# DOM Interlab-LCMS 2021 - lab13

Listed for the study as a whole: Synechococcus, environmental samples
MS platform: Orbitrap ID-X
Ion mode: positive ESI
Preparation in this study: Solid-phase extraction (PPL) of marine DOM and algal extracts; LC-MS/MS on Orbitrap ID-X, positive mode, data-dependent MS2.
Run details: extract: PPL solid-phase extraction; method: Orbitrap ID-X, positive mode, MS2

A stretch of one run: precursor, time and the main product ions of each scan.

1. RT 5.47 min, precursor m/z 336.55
++++ > 50 %: 336.55. ++ 5–20 %: 336.51	336.48. + ≤ 5 %: 122.18	318.52	305.42	336.59	319.45	277.39	318.45.

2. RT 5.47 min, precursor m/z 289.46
++++ > 50 %: 86.18	146.26. +++ 20–50 %: 84.13. ++ 5–20 %: 144.21	289.46	272.42	257.38	212.34	69.14	289.44.

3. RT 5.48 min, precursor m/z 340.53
++++ > 50 %: 340.51	88.13	340.55	103.14. +++ 20–50 %: 203.31	89.15	175.29	280.43	87.13. ++ 5–20 %: 208.33.

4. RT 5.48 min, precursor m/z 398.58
++++ > 50 %: 363.50	363.47	398.54	381.53	381.50	398.58	345.48	380.51. +++ 20–50 %: 317.45	317.42.

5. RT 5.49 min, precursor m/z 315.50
++++ > 50 %: 315.50. +++ 20–50 %: 149.21. ++ 5–20 %: 299.41	281.38	216.33	297.47	279.48	315.45	253.36	100.17.

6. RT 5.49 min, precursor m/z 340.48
++++ > 50 %: 340.51	340.55	88.13. +++ 20–50 %: 103.14	203.31	280.43	340.48. ++ 5–20 %: 175.29	89.15	322.45.

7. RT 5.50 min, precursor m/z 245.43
++++ > 50 %: 72.15	146.26. +++ 20–50 %: 86.18. ++ 5–20 %: 245.37	55.11	245.43. + ≤ 5 %: 185.35	193.28	173.55	121.18.

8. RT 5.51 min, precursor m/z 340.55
++++ > 50 %: 340.55	340.51. +++ 20–50 %: 88.13	340.47	203.31	103.14. ++ 5–20 %: 322.45	280.43	305.44	323.43.

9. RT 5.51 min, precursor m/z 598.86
++++ > 50 %: 170.25. ++ 5–20 %: 128.20	202.31	581.77	184.28	111.15	563.74	171.25	598.80	110.17.

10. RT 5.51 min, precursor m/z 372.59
++++ > 50 %: 117.17. +++ 20–50 %: 89.15	355.55	133.22. ++ 5–20 %: 372.59	337.46	161.24	355.49	319.43	177.29.

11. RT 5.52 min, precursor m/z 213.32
++++ > 50 %: 177.27	185.25. +++ 20–50 %: 213.28	159.24	149.24	195.29	131.22	95.14	107.19. ++ 5–20 %: 117.19.

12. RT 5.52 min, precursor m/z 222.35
++++ > 50 %: 222.33	222.36	194.31. +++ 20–50 %: 222.37. ++ 5–20 %: 222.41	176.28	178.26	177.27	204.34	148.22.

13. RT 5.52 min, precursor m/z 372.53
++++ > 50 %: 117.17. +++ 20–50 %: 89.15	355.55	372.59	133.22. ++ 5–20 %: 337.46	161.24	355.49	173.54	177.29.

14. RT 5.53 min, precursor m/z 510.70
++++ > 50 %: 510.74	493.67	475.63	510.71	476.63. +++ 20–50 %: 457.60	494.66	493.63	475.60	437.60.

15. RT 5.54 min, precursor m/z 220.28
++++ > 50 %: 220.33	220.39	178.23	220.35. +++ 20–50 %: 220.31	220.28. ++ 5–20 %: 160.25	202.36	206.25	202.32.

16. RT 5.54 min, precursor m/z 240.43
++++ > 50 %: 84.16	85.17. +++ 20–50 %: 181.27	224.35. ++ 5–20 %: 107.19	163.24	121.18	209.29	135.21	195.29.

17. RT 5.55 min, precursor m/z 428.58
++++ > 50 %: 395.53	413.55	349.47. +++ 20–50 %: 377.50	367.50	335.44	377.53	331.45	363.47	289.39.

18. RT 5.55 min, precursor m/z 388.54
++++ > 50 %: 176.27	388.60	353.47. +++ 20–50 %: 86.18	185.35	388.63	335.44	371.50	307.42	325.45.

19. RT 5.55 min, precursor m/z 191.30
++++ > 50 %: 149.24. +++ 20–50 %: 191.30	191.35	121.22	131.22. ++ 5–20 %: 191.31	145.24	93.16	173.27	105.17.

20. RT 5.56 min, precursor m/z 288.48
++++ > 50 %: 86.18	146.26. +++ 20–50 %: 84.13	288.48. ++ 5–20 %: 272.42	144.21	212.34	288.44. + ≤ 5 %: 116.19	156.22.

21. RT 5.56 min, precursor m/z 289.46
++++ > 50 %: 86.18	146.26. +++ 20–50 %: 84.13. ++ 5–20 %: 289.46	272.42	144.21	212.34. + ≤ 5 %: 116.19	289.44	271.43.

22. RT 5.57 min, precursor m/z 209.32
++++ > 50 %: 149.24. +++ 20–50 %: 191.30	167.27	121.22. ++ 5–20 %: 168.25	121.18	93.16	209.31	105.17	209.32.

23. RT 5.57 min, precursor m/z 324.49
++++ > 50 %: 324.49. ++ 5–20 %: 324.54	292.43. + ≤ 5 %: 250.38	306.44	324.43	246.36	274.40	293.40	324.57.

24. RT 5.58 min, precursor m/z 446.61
++++ > 50 %: 411.54	393.51	411.57	446.66	365.49. +++ 20–50 %: 224.37	393.54	383.51	446.63	379.48.

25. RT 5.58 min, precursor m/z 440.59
++++ > 50 %: 405.56	405.52	423.55	423.59	440.59	440.63	387.53	440.66. +++ 20–50 %: 377.50	359.47.

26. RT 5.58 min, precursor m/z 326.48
++++ > 50 %: 326.48	280.43. +++ 20–50 %: 326.56	326.52	326.45	248.34	309.44	263.39. ++ 5–20 %: 178.26	203.31.

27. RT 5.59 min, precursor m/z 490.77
++++ > 50 %: 103.14	89.15	133.22	473.73. +++ 20–50 %: 455.60	437.58	87.13	490.67	490.77	473.66.

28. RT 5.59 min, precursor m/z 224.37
++++ > 50 %: 168.25. +++ 20–50 %: 224.37	126.19. ++ 5–20 %: 86.12. + ≤ 5 %: 57.13	58.12	109.15	85.14	83.14.

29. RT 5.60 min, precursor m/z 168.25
++++ > 50 %: 168.25. +++ 20–50 %: 126.19	86.12. ++ 5–20 %: 58.12	109.15	83.14	168.34	69.08	81.15	127.20.

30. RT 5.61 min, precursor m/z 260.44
++++ > 50 %: 99.14. +++ 20–50 %: 260.44. ++ 5–20 %: 260.42	260.46	201.31. + ≤ 5 %: 260.39	229.36	71.12.

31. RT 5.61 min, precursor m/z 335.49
++++ > 50 %: 335.49	335.53. +++ 20–50 %: 318.52	335.57	303.43	318.45	173.55. ++ 5–20 %: 317.46	335.46	173.54.

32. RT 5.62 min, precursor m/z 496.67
++++ > 50 %: 478.75. +++ 20–50 %: 496.71	461.60	479.64. ++ 5–20 %: 460.73	479.76	173.54	496.75	461.64	496.68.

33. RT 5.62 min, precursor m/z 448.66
++++ > 50 %: 448.68	448.64. +++ 20–50 %: 413.55	448.71	431.57	431.61	395.52	417.58	367.50	448.61.

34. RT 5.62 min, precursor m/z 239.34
++++ > 50 %: 239.34. +++ 20–50 %: 161.23. ++ 5–20 %: 207.28	221.31	179.26	180.27	133.21	193.29	239.41	189.25.

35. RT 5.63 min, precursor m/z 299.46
++++ > 50 %: 299.46. +++ 20–50 %: 196.29	173.30	164.23	95.18	143.16	81.15. ++ 5–20 %: 123.24	107.19	93.16.

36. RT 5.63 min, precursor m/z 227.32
++++ > 50 %: 111.15	167.24. +++ 20–50 %: 99.14	133.20	114.20	153.21	177.23	123.20	107.16	79.13.

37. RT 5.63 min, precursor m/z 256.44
++++ > 50 %: 256.44. +++ 20–50 %: 238.42	157.21	256.39. ++ 5–20 %: 256.42	173.54	238.33	239.33	196.29	221.30.

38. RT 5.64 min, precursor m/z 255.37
++++ > 50 %: 157.21. +++ 20–50 %: 86.18	179.25	137.20	197.32	197.28. ++ 5–20 %: 151.23	161.22	109.17	97.16.

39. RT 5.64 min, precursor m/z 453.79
++++ > 50 %: 453.79. +++ 20–50 %: 435.76	322.57. ++ 5–20 %: 209.37	436.77	114.20	228.39	226.42. + ≤ 5 %: 323.57	340.60.

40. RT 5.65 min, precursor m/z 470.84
++++ > 50 %: 453.79. +++ 20–50 %: 435.76	454.80. ++ 5–20 %: 322.57	436.77	209.37. + ≤ 5 %: 114.20	435.60	323.57	340.60.

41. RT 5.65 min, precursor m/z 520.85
++++ > 50 %: 89.15	133.22	503.81. +++ 20–50 %: 177.29	504.81. ++ 5–20 %: 520.85	87.13	134.22	90.15	221.36.

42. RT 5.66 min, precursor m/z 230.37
++++ > 50 %: 155.22. +++ 20–50 %: 109.17. ++ 5–20 %: 230.29	188.23	213.32	195.30	177.27	149.24	230.42. + ≤ 5 %: 230.38.

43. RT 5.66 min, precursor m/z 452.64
++++ > 50 %: 435.76. +++ 20–50 %: 322.57	209.37. ++ 5–20 %: 114.20	228.39	226.42	340.60	339.61	96.18. + ≤ 5 %: 227.40.

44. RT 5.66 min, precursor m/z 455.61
++++ > 50 %: 455.80	437.77. ++ 5–20 %: 324.58	455.66	421.57	439.60	323.57	114.20	403.54	421.53.

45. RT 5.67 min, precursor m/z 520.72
++++ > 50 %: 89.15	133.22	503.81. +++ 20–50 %: 177.29	520.85. ++ 5–20 %: 504.81	87.13	221.36	173.54. + ≤ 5 %: 131.20.

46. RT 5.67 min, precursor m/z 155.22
++++ > 50 %: 109.17	114.20. ++ 5–20 %: 155.22	127.20	95.14	81.15	67.12	95.18	85.15	79.13.

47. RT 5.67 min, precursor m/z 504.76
++++ > 50 %: 103.14. +++ 20–50 %: 176.27	138.19. ++ 5–20 %: 301.44	504.76	89.15	329.46	504.69	147.21	133.22.

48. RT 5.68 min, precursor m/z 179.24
++++ > 50 %: 179.24. ++ 5–20 %: 164.20	136.16. + ≤ 5 %: 179.33	133.23	91.14	179.28	119.20	135.15	138.23.

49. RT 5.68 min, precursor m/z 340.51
++++ > 50 %: 340.55	340.51	280.43. +++ 20–50 %: 202.32. ++ 5–20 %: 262.40	88.13	340.48	294.46	308.49	166.25.

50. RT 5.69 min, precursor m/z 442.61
++++ > 50 %: 407.54	425.57. +++ 20–50 %: 389.51	407.57	442.70	361.49	379.51	442.61	347.46	375.48.

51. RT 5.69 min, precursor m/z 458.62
++++ > 50 %: 423.55	423.58	405.56	405.52	441.58. +++ 20–50 %: 395.53	377.50	441.61	458.65	391.49.

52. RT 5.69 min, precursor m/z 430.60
++++ > 50 %: 395.53	413.55	377.50	430.65. +++ 20–50 %: 349.47	367.50	395.56	335.44	363.47	317.42.

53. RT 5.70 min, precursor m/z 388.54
++++ > 50 %: 176.27	388.60. +++ 20–50 %: 86.18	388.63	185.35	353.47	144.21	335.44	72.15. ++ 5–20 %: 388.56.

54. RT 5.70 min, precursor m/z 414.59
++++ > 50 %: 381.50	381.53. +++ 20–50 %: 335.44	363.50	399.52	353.47	363.47	321.41	335.48	367.47.

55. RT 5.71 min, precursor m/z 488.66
++++ > 50 %: 453.59	453.63	435.60	435.56	488.72	421.53. +++ 20–50 %: 425.57	471.65	173.54	375.48.

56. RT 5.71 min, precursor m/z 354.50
++++ > 50 %: 354.54	354.58. +++ 20–50 %: 354.51	294.46	337.46	319.43	322.45. ++ 5–20 %: 143.21	336.48	291.41.

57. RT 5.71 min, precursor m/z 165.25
++++ > 50 %: 123.20	95.18. +++ 20–50 %: 119.20	147.23	165.25. ++ 5–20 %: 67.12	91.14	121.22	105.17	93.16.

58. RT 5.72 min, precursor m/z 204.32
++++ > 50 %: 204.38	204.34	137.20	141.23. +++ 20–50 %: 187.28	109.17	81.15	204.30	169.25	127.20.

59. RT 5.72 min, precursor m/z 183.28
++++ > 50 %: 123.20	95.18. +++ 20–50 %: 165.25	183.28	141.23. ++ 5–20 %: 147.23	119.20	137.23	114.08	67.12.

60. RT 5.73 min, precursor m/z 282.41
++++ > 50 %: 282.49	265.41. +++ 20–50 %: 282.52	282.40	282.45	121.18. ++ 5–20 %: 282.41	93.16	264.38	219.36.
